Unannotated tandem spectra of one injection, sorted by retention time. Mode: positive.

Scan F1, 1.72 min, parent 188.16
# mass;Intensity
100.115;0.09
101.129;0.18
114.117;0.28
128.061;0.14
132.134;0.19
138.950;0.02
142.147;0.75
144.160;0.03
145.130;0.03
146.060;0.17
156.040;1.00
159.164;0.02
160.150;0.26
170.170;0.19
171.146;0.13
173.078;0.12
174.011;0.14

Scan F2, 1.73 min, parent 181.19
# mass;Intensity
93.034;0.03
95.071;0.03
107.026;0.08
109.053;0.02
111.150;0.05
121.019;0.34
123.139;0.10
125.061;0.07
135.159;0.20
137.105;0.06
139.170;0.21
145.081;0.03
149.102;0.74
153.104;0.27
163.155;1.00
164.055;0.06
165.972;0.04

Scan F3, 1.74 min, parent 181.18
# mass;Intensity
81.039;0.02
93.022;0.05
95.035;0.04
107.075;0.10
109.135;0.03
121.046;0.39
123.116;0.12
125.107;0.09
135.084;0.25
137.130;0.08
139.163;0.26
145.176;0.06
149.045;0.76
151.170;0.04
153.049;0.30
163.086;1.00
164.071;0.05
166.123;0.02

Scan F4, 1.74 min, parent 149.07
# mass;Intensity
79.062;0.03
93.055;0.19
104.939;0.09
107.121;0.32
119.011;0.06
121.039;1.00
133.083;0.06

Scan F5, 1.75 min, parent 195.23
# mass;Intensity
95.088;0.02
107.136;0.07
111.119;0.04
117.120;0.02
121.133;0.08
123.141;0.02
125.055;0.04
131.150;0.02
133.139;0.03
135.068;0.59
137.057;0.08
138.163;0.04
139.116;0.13
147.085;0.02
149.061;0.15
151.154;0.12
152.928;0.42
154.141;0.02
159.062;0.05
163.055;0.81
164.117;0.04
165.134;0.10
167.060;0.47
167.907;0.02
177.076;1.00
178.169;0.16

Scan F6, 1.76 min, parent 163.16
# mass;Intensity
81.035;0.04
83.026;0.03
88.975;0.02
102.867;0.03
105.063;0.26
107.115;0.34
117.117;0.05
121.045;0.39
131.134;0.17
133.117;0.36
135.109;1.00
145.165;0.72
146.096;0.02
147.976;0.06

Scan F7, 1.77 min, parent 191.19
# mass;Intensity
107.020;0.03
111.011;0.04
117.082;0.03
119.103;0.03
121.126;0.08
131.125;0.17
133.124;0.05
134.999;0.11
145.166;0.13
146.969;0.47
148.117;0.02
149.111;0.20
159.029;0.23
161.126;0.07
163.125;0.48
173.040;1.00
174.169;0.07
176.142;0.02

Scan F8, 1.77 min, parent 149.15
# mass;Intensity
94.921;0.02
105.102;0.10
107.011;0.24
119.043;0.06
121.151;1.00
131.102;0.18
132.050;0.02
142.053;0.02

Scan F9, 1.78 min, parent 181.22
# mass;Intensity
107.145;0.07
109.105;0.03
111.097;0.04
121.066;0.37
121.931;0.02
123.129;0.09
125.154;0.09
135.085;0.19
137.037;0.07
139.131;0.19
145.143;0.04
149.009;0.80
153.150;0.27
163.048;1.00
164.146;0.05
166.168;0.04

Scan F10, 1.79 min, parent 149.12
# mass;Intensity
79.037;0.02
93.114;0.24
105.111;0.10
107.080;0.22
119.149;0.08
121.034;1.00
131.104;0.23
132.071;0.02

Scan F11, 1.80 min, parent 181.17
# mass;Intensity
81.086;0.02
93.120;0.04
95.105;0.04
97.109;0.03
107.114;0.10
109.099;0.04
111.076;0.09
121.038;0.50
125.026;0.08
131.070;0.02
135.075;0.34
137.150;0.09
138.085;0.03
139.032;0.32
145.065;0.07
149.059;0.84
151.137;0.04
152.087;0.03
153.039;0.32
163.111;1.00
164.129;0.08
165.209;0.03
166.172;0.07

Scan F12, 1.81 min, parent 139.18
# mass;Intensity
67.016;0.07
69.074;0.10
79.105;0.15
81.115;0.10
83.074;0.09
93.105;0.29
97.014;0.48
107.043;0.30
109.086;0.08
111.021;1.00
121.122;0.95

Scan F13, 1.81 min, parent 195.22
# mass;Intensity
93.088;0.03
107.108;0.09
119.122;0.04
121.134;0.11
123.047;0.06
125.094;0.06
131.086;0.02
133.114;0.05
135.046;0.63
135.976;0.03
137.060;0.07
138.160;0.02
139.172;0.11
147.007;0.03
149.172;0.18
151.123;0.18
152.142;0.07
153.142;0.44
159.091;0.07
161.155;0.03
163.031;0.97
164.042;0.03
165.106;0.07
167.094;0.54
177.134;1.00
178.164;0.08
180.114;0.10
181.197;0.03

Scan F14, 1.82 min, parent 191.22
# mass;Intensity
105.075;0.03
108.958;0.02
111.083;0.03
117.156;0.04
121.035;0.06
131.138;0.16
133.125;0.04
135.162;0.13
145.159;0.15
146.950;0.42
148.059;0.02
149.069;0.21
159.135;0.24
161.009;0.07
162.061;0.03
163.156;0.41
172.988;1.00
174.040;0.06
176.135;0.07

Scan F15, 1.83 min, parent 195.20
# mass;Intensity
89.047;0.03
107.111;0.06
111.125;0.04
119.109;0.03
121.088;0.10
123.122;0.04
125.149;0.08
135.102;0.70
136.127;0.04
137.127;0.07
138.180;0.04
139.162;0.09
149.178;0.17
151.117;0.13
152.102;0.05
153.057;0.37
159.161;0.04
163.121;0.90
165.122;0.06
167.079;0.58
173.033;0.02
177.069;1.00
178.231;0.12
179.149;0.03
180.149;0.08
181.181;0.03

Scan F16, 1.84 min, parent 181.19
# mass;Intensity
81.085;0.02
107.118;0.10
109.112;0.05
111.113;0.06
121.043;0.48
123.117;0.12
125.161;0.11
126.106;0.02
135.117;0.27
137.139;0.08
139.071;0.30
145.149;0.09
149.093;0.90
151.047;0.02
153.151;0.31
163.145;1.00
164.150;0.08
166.129;0.04

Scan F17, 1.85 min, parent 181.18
# mass;Intensity
93.125;0.04
107.114;0.09
109.118;0.04
110.988;0.06
121.086;0.42
123.165;0.13
125.017;0.11
135.104;0.28
137.173;0.05
139.081;0.24
145.147;0.05
149.007;0.75
151.167;0.02
153.138;0.26
163.066;1.00
164.124;0.05
166.110;0.04

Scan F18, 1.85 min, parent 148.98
# mass;Intensity
78.981;0.04
80.982;0.02
93.031;0.21
105.123;0.10
107.105;0.22
107.898;0.02
117.119;0.06
119.101;0.04
121.018;1.00
131.120;0.27
133.056;0.11
134.017;0.03

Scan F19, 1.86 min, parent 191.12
# mass;Intensity
105.086;0.02
107.066;0.02
111.009;0.03
117.057;0.03
119.128;0.05
121.123;0.05
131.071;0.23
135.155;0.09
145.083;0.11
146.984;0.40
149.061;0.26
159.083;0.29
161.041;0.08
163.051;0.44
173.033;1.00
174.015;0.04
176.153;0.07

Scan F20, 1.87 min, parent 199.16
# mass;Intensity
107.097;0.04
115.109;0.02
121.046;0.03
125.105;0.05
135.150;0.02
138.138;0.02
139.123;0.28
143.103;0.14
149.105;0.05
153.129;0.07
155.081;0.07
156.188;0.06
157.201;0.24
163.035;0.08
167.092;0.62
168.101;0.04
171.032;1.00
171.922;0.04
181.049;0.64
182.085;0.16
184.208;0.21

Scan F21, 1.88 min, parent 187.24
# mass;Intensity
95.099;0.03
103.113;0.03
105.072;0.03
108.999;0.05
111.105;0.03
117.091;0.05
123.048;0.04
125.079;0.02
126.980;0.13
127.983;0.02
131.172;0.09
141.077;0.05
143.187;0.06
145.127;0.32
149.111;0.03
151.036;0.03
152.041;0.02
154.149;0.03
155.027;0.62
157.140;0.05
159.056;1.00
160.194;0.02
169.057;0.21
170.114;0.09
170.863;0.02
172.159;0.24

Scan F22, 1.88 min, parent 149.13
# mass;Intensity
79.066;0.04
93.046;0.28
104.992;0.10
107.110;0.32
119.097;0.02
121.078;1.00
131.074;0.28

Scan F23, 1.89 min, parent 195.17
# mass;Intensity
97.094;0.04
107.101;0.11
111.117;0.03
117.140;0.02
119.066;0.03
121.049;0.14
123.119;0.03
125.073;0.08
133.051;0.06
135.155;0.69
139.153;0.13
145.163;0.03
149.136;0.17
151.058;0.15
151.952;0.04
153.146;0.46
159.096;0.04
163.040;0.85
165.212;0.04
166.106;0.03
167.153;0.41
177.119;1.00
178.169;0.10
180.091;0.10
186.203;0.03

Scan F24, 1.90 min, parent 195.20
# mass;Intensity
88.989;0.03
96.982;0.02
104.999;0.03
107.117;0.08
109.120;0.03
111.146;0.03
117.072;0.03
119.093;0.03
121.120;0.10
125.061;0.04
135.115;0.75
137.015;0.12
138.046;0.03
145.042;0.03
149.190;0.15
150.123;0.03
151.140;0.14
152.174;0.06
153.074;0.49
157.103;0.03
159.209;0.06
160.120;0.02
163.045;0.96
165.168;0.07
167.068;0.54
177.117;1.00
178.160;0.04
179.078;0.02
180.155;0.12
180.983;0.03

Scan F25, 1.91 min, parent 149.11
# mass;Intensity
57.020;0.03
69.097;0.02
80.961;0.03
93.109;0.18
105.110;0.05
107.035;0.22
117.111;0.04
119.133;0.03
121.044;1.00
131.079;0.23

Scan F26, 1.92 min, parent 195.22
# mass;Intensity
83.065;0.02
89.000;0.03
95.007;0.02
97.060;0.02
107.070;0.09
109.018;0.07
111.109;0.06
112.880;0.04
117.073;0.03
119.160;0.03
121.127;0.16
123.056;0.03
125.148;0.08
133.154;0.06
135.005;0.62
136.061;0.03
137.112;0.11
139.149;0.13
147.097;0.02
149.024;0.20
151.075;0.16
153.061;0.45
159.155;0.06
163.108;1.00
165.100;0.05
166.210;0.04
167.125;0.48
177.064;0.97
178.159;0.12
181.035;0.03

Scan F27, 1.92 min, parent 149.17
# mass;Intensity
57.066;0.03
81.078;0.05
93.100;0.17
105.039;0.17
107.112;0.21
119.058;0.04
121.146;1.00
131.141;0.33
134.008;0.03

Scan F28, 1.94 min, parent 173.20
# mass;Intensity
100.130;0.03
103.115;0.03
113.128;0.04
117.103;0.06
119.019;0.06
130.116;0.06
137.142;0.10
141.093;0.30
145.138;1.00
146.117;0.03
156.174;0.06
158.167;0.12
165.993;0.02

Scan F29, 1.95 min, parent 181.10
# mass;Intensity
93.035;0.04
95.103;0.05
107.045;0.10
111.043;0.07
123.106;0.12
125.132;0.11
135.178;0.27
137.163;0.07
139.038;0.28
149.006;0.82
153.144;0.27
163.057;1.00
164.134;0.08
166.064;0.06

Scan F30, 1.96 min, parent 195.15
# mass;Intensity
93.112;0.03
97.134;0.03
100.913;0.02
107.021;0.07
111.054;0.05
113.118;0.02
121.138;0.07
123.157;0.04
125.126;0.07
133.173;0.03
135.062;0.57
135.990;0.02
137.073;0.09
149.073;0.21
150.104;0.03
151.136;0.14
152.104;0.04
153.155;0.46
159.189;0.03
163.094;0.96
165.168;0.06
167.039;0.63
177.054;1.00
178.174;0.09
180.046;0.15
181.205;0.04

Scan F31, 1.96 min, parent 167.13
# mass;Intensity
67.044;0.05
91.035;0.11
93.095;0.09
96.088;0.10
107.134;0.36
109.151;0.07
110.085;0.13
111.015;0.12
121.130;0.43
125.091;0.55
129.032;0.02
131.071;0.04
132.152;0.02
135.146;0.86
137.087;0.14
138.070;0.15
139.083;1.00
140.068;0.03
146.182;0.17
149.140;0.85
149.991;0.11
153.177;0.11
160.116;0.06

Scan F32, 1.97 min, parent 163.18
# mass;Intensity
105.125;0.21
107.067;0.20
119.055;0.04
119.959;0.04
121.054;0.37
130.935;0.05
133.064;0.32
135.065;1.00
145.153;0.48
146.043;0.04
148.088;0.06

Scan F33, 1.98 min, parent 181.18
# mass;Intensity
95.091;0.04
107.110;0.10
109.130;0.06
121.143;0.45
123.057;0.11
135.098;0.27
137.136;0.07
139.177;0.22
145.115;0.09
149.128;0.76
153.098;0.27
163.106;1.00
164.159;0.08
166.054;0.04

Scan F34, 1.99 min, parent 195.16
# mass;Intensity
83.037;0.02
93.071;0.03
97.063;0.03
107.142;0.06
109.036;0.03
111.078;0.03
113.015;0.02
119.087;0.02
121.089;0.14
123.088;0.04
125.128;0.08
132.998;0.06
135.022;0.63
137.161;0.08
139.172;0.14
145.138;0.03
149.064;0.17
151.105;0.12
152.137;0.03
153.140;0.42
159.088;0.04
163.097;0.99
167.124;0.44
177.055;1.00
178.123;0.09
180.154;0.06
181.150;0.03

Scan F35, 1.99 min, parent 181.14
# mass;Intensity
97.125;0.03
107.094;0.10
109.106;0.03
111.085;0.05
121.146;0.37
123.153;0.10
125.025;0.07
137.113;0.07
139.015;0.22
145.138;0.03
149.113;0.73
151.085;0.04
153.159;0.25
163.126;1.00
164.170;0.03
166.122;0.03

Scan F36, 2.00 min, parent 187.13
# mass;Intensity
70.087;0.02
103.113;0.04
105.005;0.06
109.100;0.04
110.992;0.03
113.036;0.04
117.137;0.07
118.855;0.02
123.128;0.04
127.041;0.17
130.069;0.03
141.029;0.09
143.074;0.05
144.171;0.06
145.184;0.31
151.085;0.04
155.057;0.80
157.081;0.03
159.018;1.00
169.107;0.37
170.200;0.10
171.169;0.03
172.157;0.28
173.131;0.03

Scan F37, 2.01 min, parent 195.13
# mass;Intensity
93.112;0.07
95.107;0.02
103.050;0.02
107.073;0.09
109.132;0.03
111.126;0.03
113.133;0.07
121.125;0.22
133.149;0.07
135.071;0.59
136.084;0.04
137.150;0.12
139.129;0.12
149.141;0.20
151.146;0.19
153.156;0.50
158.080;0.02
159.139;0.03
160.013;0.03
163.089;0.95
163.981;0.02
165.122;0.05
167.107;0.54
177.060;1.00
180.166;0.11
186.178;0.04

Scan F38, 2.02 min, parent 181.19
# mass;Intensity
93.073;0.04
95.123;0.04
107.127;0.08
109.044;0.05
111.102;0.05
119.062;0.02
121.080;0.37
123.158;0.08
125.108;0.10
135.178;0.23
137.128;0.07
139.123;0.29
145.150;0.07
149.109;0.69
151.151;0.03
153.149;0.27
163.060;1.00
164.158;0.06
165.197;0.02
166.185;0.05

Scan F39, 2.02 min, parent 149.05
# mass;Intensity
69.005;0.02
105.077;0.11
107.046;0.19
117.071;0.04
121.127;1.00
131.116;0.30
133.156;0.03

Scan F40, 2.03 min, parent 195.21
# mass;Intensity
105.086;0.02
107.052;0.08
117.080;0.04
121.094;0.19
123.148;0.04
125.086;0.04
133.126;0.04
135.021;0.52
136.002;0.03
137.066;0.08
139.086;0.11
149.038;0.21
150.148;0.02
151.159;0.12
152.097;0.07
153.073;0.45
159.153;0.06
163.109;0.81
165.130;0.06
167.031;0.54
168.112;0.03
177.124;1.00
178.112;0.08
180.165;0.15
181.215;0.04
187.222;0.03

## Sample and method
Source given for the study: uncultured eukaryote
Mass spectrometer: LTQ XL
Preparation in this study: Seawater dissolved organic matter extracted on PPL resin, eluted with methanol; LTQ XL mass spectrometry.
Material: marine dissolved organic matter from seawater
Setting: pier seawater
Method: LTQ XL
Extract: PPL resin solid-phase extraction, methanol eluate
Study: SIO Pierwater Marine DOM extract by PPL Resin
